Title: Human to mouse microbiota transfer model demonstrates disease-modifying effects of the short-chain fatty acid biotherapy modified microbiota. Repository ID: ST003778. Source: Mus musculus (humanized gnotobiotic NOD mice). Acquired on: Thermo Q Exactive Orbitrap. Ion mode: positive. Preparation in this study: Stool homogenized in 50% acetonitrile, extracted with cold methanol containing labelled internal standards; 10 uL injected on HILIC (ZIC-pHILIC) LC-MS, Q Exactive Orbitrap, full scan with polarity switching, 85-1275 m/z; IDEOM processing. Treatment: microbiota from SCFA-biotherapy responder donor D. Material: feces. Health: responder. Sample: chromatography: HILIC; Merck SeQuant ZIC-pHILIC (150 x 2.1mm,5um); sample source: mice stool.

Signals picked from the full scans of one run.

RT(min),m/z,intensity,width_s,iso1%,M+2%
16.12,427.245,3.2e6,20,-,-
16.12,270.101,1.9e6,14,-,-
16.12,271.129,1.7e6,12,-,-
16.12,491.248,1.6e6,118,-,-
16.12,234.044,1.1e6,15,-,-
16.12,351.069,9.3e5,24,-,-
16.14,472.209,1.5e6,38,-,-
16.14,270.145,1.3e6,28,-,-
16.14,295.166,9.0e5,12,-,-
16.15,257.150,2.7e6,19,13,-
16.15,233.150,1.3e6,16,-,-
16.17,171.150,2.7e6,20,-,-
16.17,289.096,9.2e5,46,-,-
16.18,291.155,1.7e6,20,-,-
16.18,221.077,1.2e6,16,-,-
16.18,345.107,9.9e5,27,-,-
16.20,261.145,1.9e6,14,-,-
16.20,269.137,1.4e6,15,-,-
16.21,407.229,3.6e6,17,24,-
16.23,329.171,4.7e6,15,21,-
16.23,220.082,1.3e6,14,-,-
16.24,361.156,9.8e5,17,-,-
16.26,343.162,1.2e6,24,-,-
16.28,246.127,3.0e6,119,-,-
16.34,304.188,1.6e6,18,15,-
16.34,285.157,1.2e6,20,-,-
16.34,197.098,9.6e5,17,-,-
16.34,144.928,8.8e5,81,-,-
16.35,271.141,3.1e6,20,29,-
16.37,327.107,4.3e6,15,-,-
16.37,264.072,2.1e6,15,-,-
16.40,267.134,1.6e6,16,-,-
16.43,404.215,2.0e6,31,17,-
16.43,290.156,1.5e6,18,-,-
16.43,261.049,9.6e5,12,-,-
16.43,282.194,9.0e5,29,-,-
16.46,421.245,1.1e6,17,-,-
16.48,317.146,2.8e6,20,-,-
16.48,262.140,1.4e6,16,22,-
16.49,278.088,1.3e6,24,-,-
16.51,148.097,2.9e6,54,-,-
16.51,329.098,2.7e6,13,20,-
16.51,531.268,1.9e6,30,38,-
16.51,320.093,9.2e5,169,-,-
16.52,326.172,1.7e6,15,-,-
16.52,262.050,1.1e6,15,-,-
16.52,378.188,1.0e6,13,-,-
16.52,185.056,1.0e6,16,-,-
16.54,258.145,9.9e5,17,-,-
16.55,335.101,1.0e6,16,-,-
16.57,253.119,1.7e6,14,22,19
16.57,272.136,1.1e6,16,-,-
16.60,305.146,1.4e6,22,-,-
16.60,292.103,9.8e5,16,-,-
16.62,246.109,1.7e6,15,-,-
16.62,301.117,1.2e6,21,-,-
16.62,367.206,1.1e6,28,26,-
16.63,277.123,2.3e6,35,-,-
16.66,393.214,2.7e6,16,22,-
16.66,491.300,2.0e6,67,-,-
16.69,344.182,1.2e6,22,-,-
16.69,304.162,9.5e5,13,-,-
16.71,258.120,1.0e6,15,-,-
16.72,350.146,1.3e6,35,-,-
16.75,132.102,1.1e6,28,-,-
16.77,160.902,3.9e6,50,-,-
16.78,310.177,1.5e6,16,17,-
16.80,337.173,1.4e6,22,-,-
16.80,194.878,9.2e5,46,-,-
16.81,219.134,4.7e6,17,-,-
16.81,178.874,1.6e6,34,-,-
16.86,543.134,2.0e6,42,-,-
16.88,232.141,1.7e6,17,-,-
16.89,372.192,1.1e6,19,-,-
16.91,522.204,3.1e6,41,23,-
16.92,258.145,1.4e6,17,-,-
16.92,364.101,1.2e6,48,-,-
16.94,248.144,1.3e6,15,-,-
16.94,191.140,1.3e6,16,-,-
16.94,546.204,9.8e5,28,-,-
16.95,584.159,3.3e6,29,30,-
16.95,307.250,1.2e6,50,-,-
16.98,437.240,1.7e6,17,29,-
16.98,449.207,1.7e6,19,38,-
16.98,563.230,1.1e6,26,-,-
17.00,233.150,1.6e6,15,-,-
17.00,180.123,1.1e6,24,-,-
17.01,279.156,2.6e6,26,-,-
17.01,287.101,1.8e6,12,-,-
17.01,227.114,1.5e6,17,-,-
17.01,389.192,1.1e6,12,-,-
17.01,272.659,9.6e5,35,-,-
17.01,279.138,8.8e5,16,-,-
17.03,146.166,3.9e6,114,-,-
17.03,273.157,9.3e5,20,-,-
17.04,186.618,2.0e6,33,-,-
17.04,717.468,1.4e6,51,-,-
17.04,309.087,1.1e6,15,-,-
17.04,366.140,9.6e5,28,-,-
17.06,265.130,4.0e6,22,14,-
17.06,372.228,9.7e5,30,-,-
17.06,654.245,8.8e5,31,-,-
17.07,379.100,1.9e6,14,-,-
17.07,319.111,1.3e6,13,-,-
17.07,190.119,1.3e6,15,-,-
17.07,319.090,1.3e6,10,-,-
17.07,457.205,9.1e5,15,-,-
17.10,395.073,4.0e6,16,-,-
17.10,637.316,3.1e6,11,37,-
17.10,452.225,2.7e6,18,-,-
17.10,327.147,2.5e6,16,21,-
17.10,302.172,1.6e6,27,-,-
17.10,323.156,1.3e6,6,-,-
17.10,326.147,1.1e6,16,-,-
17.10,363.151,1.1e6,18,-,-
17.12,449.240,1.9e6,25,-,-
17.12,255.171,1.8e6,68,-,-
17.12,218.125,1.5e6,16,-,-
17.12,369.177,1.1e6,20,-,-
17.12,343.187,9.5e5,27,-,-
17.13,675.270,1.2e6,11,-,-
17.15,350.142,1.3e6,14,-,-
17.15,402.163,9.5e5,17,-,-
17.16,362.168,1.5e6,22,-,-
17.16,423.136,1.3e6,18,-,-
17.18,293.171,2.6e6,15,-,-
17.18,188.176,1.4e6,225,-,-
17.20,684.256,1.6e6,32,-,-
17.21,391.183,1.2e6,17,-,-
17.23,335.157,1.5e6,17,22,-
17.23,327.123,1.1e6,13,-,-
17.27,146.154,3.1e6,24,-,-
17.27,222.109,3.1e6,17,-,-
17.29,209.140,9.9e5,17,-,-
17.30,387.162,1.2e6,24,-,-
17.32,352.114,9.3e5,16,-,-
17.35,204.051,1.3e6,16,-,-
17.35,347.123,1.2e6,18,23,-
17.35,463.204,1.1e6,27,-,-
17.36,162.077,4.5e6,60,-,-
17.36,344.157,2.7e6,18,-,-
17.38,365.167,1.5e6,22,-,-
17.38,425.214,9.4e5,18,-,-
17.39,160.097,2.0e6,49,-,-
17.39,176.103,1.2e6,14,-,-
17.41,358.169,1.1e6,24,-,-
17.44,400.208,3.7e6,16,21,-
17.44,353.114,8.8e5,19,-,-
17.47,357.166,4.8e6,23,-,-
17.47,330.094,2.6e6,15,-,-
17.47,216.649,1.6e6,17,-,-
17.49,422.171,3.2e6,27,22,-
17.50,383.124,2.3e6,17,17,12
17.50,346.177,1.4e6,26,-,-
17.50,386.191,1.4e6,14,-,-
17.52,180.087,3.9e6,35,7,-
17.52,299.172,1.4e6,22,16,-
17.54,160.076,1.0e6,83,-,-
17.54,200.056,9.1e5,21,-,-
17.57,264.164,9.5e5,29,-,-
17.58,178.108,1.1e6,42,-,-
17.60,277.104,1.2e6,15,-,-
17.61,267.157,1.8e6,23,-,-
17.61,404.215,1.7e6,26,16,-
17.63,181.134,1.0e6,34,-,-
17.66,430.220,9.3e5,14,24,-
17.68,291.155,2.9e6,31,-,-
17.68,173.165,1.1e6,31,-,-
17.71,390.200,1.2e6,50,-,-
17.72,205.119,2.3e6,13,-,-
17.75,335.157,1.6e6,20,-,-
17.75,277.123,9.6e5,22,-,-
17.79,189.160,1.0e6,36,-,-
17.82,138.103,2.3e6,31,8,-
17.83,391.183,1.5e6,18,-,-
17.85,475.326,1.1e6,82,-,-
17.85,379.183,9.2e5,21,24,-
17.88,416.203,1.7e6,15,28,-
17.91,307.162,2.9e6,14,16,-
17.91,228.614,1.4e6,21,31,-
17.94,249.145,1.5e6,13,-,-
17.94,233.125,1.3e6,12,-,-
17.96,351.176,2.6e6,25,19,-
17.96,237.160,1.7e6,33,-,-
17.96,277.177,1.5e6,22,-,-
17.96,388.110,1.1e6,15,-,-
17.96,295.202,1.1e6,30,-,-
17.97,148.111,2.4e6,7,-,-
18.00,148.114,2.7e6,6,-,-
18.02,148.146,3.7e6,19,-,-
18.02,148.124,3.5e6,23,-,-
18.02,290.146,1.8e6,15,-,-
18.04,294.182,3.6e6,25,19,-
18.04,348.192,1.8e6,26,-,-
18.04,302.135,1.1e6,13,-,-
18.05,254.150,2.5e6,23,16,-
18.05,276.196,1.9e6,132,-,-
18.05,200.129,1.4e6,27,-,-
18.05,264.072,1.0e6,17,-,-
18.07,116.082,4.5e6,49,-,-
